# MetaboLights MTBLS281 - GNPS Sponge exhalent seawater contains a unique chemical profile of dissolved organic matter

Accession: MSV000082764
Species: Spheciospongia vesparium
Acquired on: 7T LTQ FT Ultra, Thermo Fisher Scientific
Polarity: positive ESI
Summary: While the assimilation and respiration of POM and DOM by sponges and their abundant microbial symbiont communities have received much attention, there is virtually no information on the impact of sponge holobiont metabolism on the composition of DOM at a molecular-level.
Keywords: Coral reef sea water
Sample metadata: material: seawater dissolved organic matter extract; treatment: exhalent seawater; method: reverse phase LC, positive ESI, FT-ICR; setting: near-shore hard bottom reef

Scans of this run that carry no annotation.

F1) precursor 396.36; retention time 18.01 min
strong (>30%): 225.143 378.019 379.180
medium (5-30%): 134.992 173.014 251.186 268.232 270.079 315.217 332.943 350.109 351.189 354.163 360.220 361.104
weak (<5%): 327.218 353.379 365.129

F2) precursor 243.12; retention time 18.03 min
strong (>30%): 225.090
medium (5-30%): 113.039 187.121 196.903 198.114 198.965 200.991 207.020 215.091 226.145
weak (<5%): 141.073 159.145 165.210 171.205 183.175 184.911 196.163 228.065

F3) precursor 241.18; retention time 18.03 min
strong (>30%): 223.060
medium (5-30%): 177.076 195.049 205.144 213.170
weak (<5%): 113.017 121.137 141.143 157.148 163.021 181.066 183.064 184.871 187.196 197.075 199.007 208.945 223.948

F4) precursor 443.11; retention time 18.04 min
strong (>30%): 315.116 424.230 425.175
medium (5-30%): 297.160 298.257 316.234 361.251 379.085 380.071 381.221 383.064 397.087 397.845 399.180 399.932 406.193 407.099
weak (<5%): 251.188

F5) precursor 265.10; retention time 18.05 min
strong (>30%): 247.150
medium (5-30%): 205.092 207.092 219.146 221.094 222.966 229.160 237.051
weak (<5%): 123.038 137.966 163.044 187.059 191.174 193.068 206.123 208.947 246.165 248.163

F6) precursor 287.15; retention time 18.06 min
strong (>30%): 269.084
medium (5-30%): 112.995 197.023 199.012 226.951 231.003 240.986 243.013 245.060 251.047 254.936 259.132
weak (<5%): 161.080 191.136 212.913 226.138 229.055 268.137

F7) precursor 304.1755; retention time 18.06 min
strong (>30%): 112.915 286.188 286.920
medium (5-30%): 258.028 285.310
weak (<5%): 120.958 144.996 165.153 188.114 229.252 245.096 257.208 259.017 262.058 267.052 272.002 275.209 276.117

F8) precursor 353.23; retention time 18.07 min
strong (>30%): 335.066
medium (5-30%): 261.166 289.165 307.195 308.068 317.130 325.154 336.159
weak (<5%): 193.216 207.222 211.079 217.191 257.001 267.018 274.956 299.261 321.051 334.121

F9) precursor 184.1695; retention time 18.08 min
strong (>30%): 85.919 111.946
medium (5-30%): 110.015 128.001 142.029 166.073
weak (<5%): 55.917 71.025 98.954 99.930 102.001 123.917 138.130 140.175 142.901 156.073 163.002 171.866

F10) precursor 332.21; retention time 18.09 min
strong (>30%): 314.156
medium (5-30%): 112.920 268.211 286.193 296.250 313.172
weak (<5%): 203.242 230.177 246.251 250.225 267.159 269.143 272.322 278.104 287.093 288.195 290.248 314.953

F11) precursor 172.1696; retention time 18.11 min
strong (>30%): 116.016 130.101
weak (<5%): 59.923

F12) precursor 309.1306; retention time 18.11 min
strong (>30%): 309.132
medium (5-30%): 222.931 264.215 268.147 291.092 292.113
weak (<5%): 236.134 247.198 249.103 250.218 251.134 254.218 262.961 265.123 266.979 278.162 282.004 293.084
